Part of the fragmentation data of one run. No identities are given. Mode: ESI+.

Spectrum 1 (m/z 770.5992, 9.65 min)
ion 184.0722: 100
ion 185.0739: 12
ion 628.5241: 12
ion 627.5316: 11
ion 770.6107: 7
ion 227.1985: 7
ion 169.1057: 5
ion 629.5438: 4
ion 584.2974: 4
ion 186.0747: 4

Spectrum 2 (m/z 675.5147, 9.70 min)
ion 675.5139: 100
ion 673.6217: 24
ion 672.6274: 20
ion 292.2982: 15
ion 349.2363: 15
ion 533.4152: 15
ion 673.5020: 14
ion 249.2248: 13
ion 592.3037: 13
ion 165.0776: 13

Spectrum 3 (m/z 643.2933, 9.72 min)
ion 643.2922: 100
ion 264.2664: 24
ion 509.5602: 14
ion 641.6152: 12
ion 309.1598: 12
ion 280.2645: 11
ion 217.1085: 11
ion 252.0413: 10
ion 286.3062: 9
ion 445.3274: 9

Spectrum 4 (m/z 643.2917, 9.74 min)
ion 643.2925: 100
ion 262.2430: 8
ion 97.1025: 8
ion 184.0734: 7
ion 264.2703: 7
ion 530.5547: 7
ion 135.0926: 7
ion 224.0518: 6
ion 181.1314: 6
ion 331.1909: 6

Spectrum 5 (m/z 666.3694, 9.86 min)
ion 621.3132: 100
ion 622.3149: 54
ion 565.2471: 36
ion 509.1864: 35
ion 335.1772: 16
ion 510.1918: 16
ion 433.1535: 14
ion 279.1141: 12
ion 271.2066: 10
ion 623.3181: 10

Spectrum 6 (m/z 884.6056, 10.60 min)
ion 884.6066: 100
ion 184.0714: 27
ion 882.4846: 20
ion 629.3228: 18
ion 255.2320: 16
ion 206.1036: 11
ion 882.7499: 11
ion 247.9144: 10
ion 284.0038: 10
ion 726.8612: 9

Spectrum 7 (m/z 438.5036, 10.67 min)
ion 438.5010: 100
ion 214.2171: 15
ion 186.2181: 12
ion 284.2054: 7
ion 242.2457: 7
ion 101.0654: 7
ion 161.1326: 7
ion 279.1478: 7
ion 124.0840: 7
ion 119.1019: 7

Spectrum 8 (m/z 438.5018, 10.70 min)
ion 438.5025: 100
ion 214.2254: 15
ion 109.0997: 8
ion 135.1170: 8
ion 268.3074: 7
ion 186.2235: 7
ion 214.2554: 7
ion 393.3340: 7
ion 95.0833: 7
ion 123.1198: 7

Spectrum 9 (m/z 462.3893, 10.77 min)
ion 420.3442: 100
ion 459.3865: 84
ion 363.4037: 83
ion 270.3207: 77
ion 363.3166: 71
ion 447.1814: 68
ion 150.0991: 64
ion 118.0839: 63
ion 321.1928: 63
ion 214.2532: 62

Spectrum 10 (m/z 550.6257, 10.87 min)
ion 508.5458: 100
ion 550.6232: 69
ion 264.2656: 43
ion 509.5461: 37
ion 510.5587: 19
ion 282.3140: 16
ion 548.6105: 13
ion 282.2778: 12
ion 497.2825: 11
ion 509.6525: 11

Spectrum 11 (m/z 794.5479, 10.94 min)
ion 663.4545: 100
ion 607.3899: 56
ion 551.3315: 44
ion 608.3923: 32
ion 664.4550: 30
ion 132.1004: 24
ion 184.0726: 23
ion 130.1588: 21
ion 495.2709: 14
ion 665.4629: 14

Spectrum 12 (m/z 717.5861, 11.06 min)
ion 184.0728: 100
ion 607.3867: 82
ion 551.3275: 70
ion 495.2650: 50
ion 663.4528: 49
ion 577.5115: 43
ion 575.4979: 30
ion 184.1076: 26
ion 133.0829: 24
ion 578.5173: 24

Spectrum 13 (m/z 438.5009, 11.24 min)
ion 438.5027: 100
ion 152.1145: 17
ion 359.3365: 17
ion 196.1718: 15
ion 359.3667: 15
ion 95.0814: 14
ion 123.0801: 14
ion 153.0919: 14
ion 226.1358: 13
ion 183.1779: 13

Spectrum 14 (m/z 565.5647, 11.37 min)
ion 282.2768: 100
ion 310.3095: 31
ion 327.3380: 21
ion 311.3154: 20
ion 328.3493: 20
ion 522.5552: 19
ion 281.2920: 18
ion 563.5444: 18
ion 264.2664: 16
ion 520.5748: 15

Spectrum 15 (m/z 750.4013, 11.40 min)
ion 184.0726: 100
ion 709.3809: 68
ion 711.3734: 56
ion 710.3796: 54
ion 712.3807: 28
ion 748.6223: 22
ion 361.2713: 21
ion 185.0783: 20
ion 746.6107: 13
ion 124.9995: 12

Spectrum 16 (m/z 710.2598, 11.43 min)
ion 667.2362: 100
ion 669.2369: 85
ion 668.2398: 45
ion 670.2368: 27
ion 184.0713: 15
ion 708.2641: 12
ion 671.2215: 11
ion 111.1132: 10
ion 495.2602: 9
ion 608.3971: 8

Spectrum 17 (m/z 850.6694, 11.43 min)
ion 850.6686: 100
ion 184.0661: 15
ion 206.0574: 15
ion 484.3407: 14
ion 235.0888: 14
ion 255.1551: 14
ion 788.5171: 14
ion 532.3771: 14
ion 371.0936: 13
ion 780.6497: 12

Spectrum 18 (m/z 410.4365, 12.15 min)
ion 410.4373: 100
ion 281.3073: 19
ion 95.0891: 17
ion 137.1268: 17
ion 337.1655: 16
ion 172.1238: 16
ion 153.1615: 16
ion 77.0356: 15
ion 149.0297: 15
ion 242.2481: 15

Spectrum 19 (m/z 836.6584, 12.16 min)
ion 836.6636: 100
ion 184.0733: 58
ion 834.5974: 18
ion 387.2508: 17
ion 185.0726: 15
ion 411.2623: 15
ion 194.1511: 15
ion 361.2836: 15
ion 650.5368: 14
ion 688.4653: 14

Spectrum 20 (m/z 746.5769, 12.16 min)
ion 184.0718: 100
ion 605.5500: 56
ion 603.5396: 42
ion 264.2657: 16
ion 265.2734: 15
ion 308.2903: 12
ion 606.5492: 10
ion 546.5203: 10
ion 604.5225: 10
ion 564.5327: 9

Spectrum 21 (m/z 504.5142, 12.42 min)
ion 504.5172: 100
ion 447.3041: 31
ion 501.4980: 26
ion 123.1119: 19
ion 501.5915: 19
ion 442.4249: 18
ion 376.3609: 18
ion 420.3060: 17
ion 256.3049: 17
ion 180.0770: 17

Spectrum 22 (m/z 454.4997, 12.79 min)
ion 454.5016: 100
ion 436.4931: 20
ion 254.2863: 20
ion 226.2536: 19
ion 437.4999: 15
ion 198.2244: 14
ion 452.5174: 14
ion 268.3058: 11
ion 282.3157: 10
ion 230.2473: 8

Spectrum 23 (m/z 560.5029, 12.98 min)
ion 560.5034: 100
ion 522.5611: 19
ion 558.5684: 12
ion 415.3732: 11
ion 264.2673: 11
ion 117.0694: 10
ion 391.2914: 10
ion 148.0948: 10
ion 211.1434: 10
ion 445.2097: 10

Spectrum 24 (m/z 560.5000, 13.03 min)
ion 560.5014: 100
ion 542.4789: 6
ion 558.5664: 6
ion 94.0622: 5
ion 164.0494: 5
ion 376.2198: 5
ion 515.5565: 4
ion 522.5593: 4
ion 557.5637: 4
ion 348.1143: 4

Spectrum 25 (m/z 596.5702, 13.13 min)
ion 264.2680: 100
ion 282.2772: 81
ion 265.2693: 76
ion 252.2682: 57
ion 266.2726: 29
ion 312.3274: 20
ion 255.8031: 20
ion 312.3611: 20
ion 341.2346: 19
ion 577.5766: 19

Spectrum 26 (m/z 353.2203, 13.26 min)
ion 230.1398: 100
ion 148.0854: 96
ion 149.0874: 39
ion 148.1099: 30
ion 124.0869: 23
ion 254.1365: 20
ion 255.1239: 19
ion 102.0929: 19
ion 231.1372: 18
ion 283.0976: 17

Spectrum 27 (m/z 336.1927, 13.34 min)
ion 213.1121: 100
ion 296.1514: 36
ion 254.1342: 20
ion 172.1108: 20
ion 237.1102: 17
ion 54.9269: 16
ion 183.0901: 16
ion 107.0586: 16
ion 173.0902: 16
ion 172.0849: 15

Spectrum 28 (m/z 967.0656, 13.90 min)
ion 922.0092: 100
ion 952.2422: 21
ion 923.0056: 16
ion 736.3291: 14
ion 849.0165: 14
ion 796.1735: 14
ion 720.7324: 13
ion 595.7908: 13
ion 924.0151: 13
ion 235.2418: 13

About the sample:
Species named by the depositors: Pseudomonas aeruginosa group
Mass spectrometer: maXis
Study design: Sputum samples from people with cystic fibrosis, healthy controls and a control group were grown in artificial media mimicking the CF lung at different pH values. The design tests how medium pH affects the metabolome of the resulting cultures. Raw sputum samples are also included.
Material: sputum culture in artificial CF medium
Health: cystic fibrosis
Setting: pH 6.5
Title: WinCF pH Experiments
Keywords: cystic fibrosis
Repository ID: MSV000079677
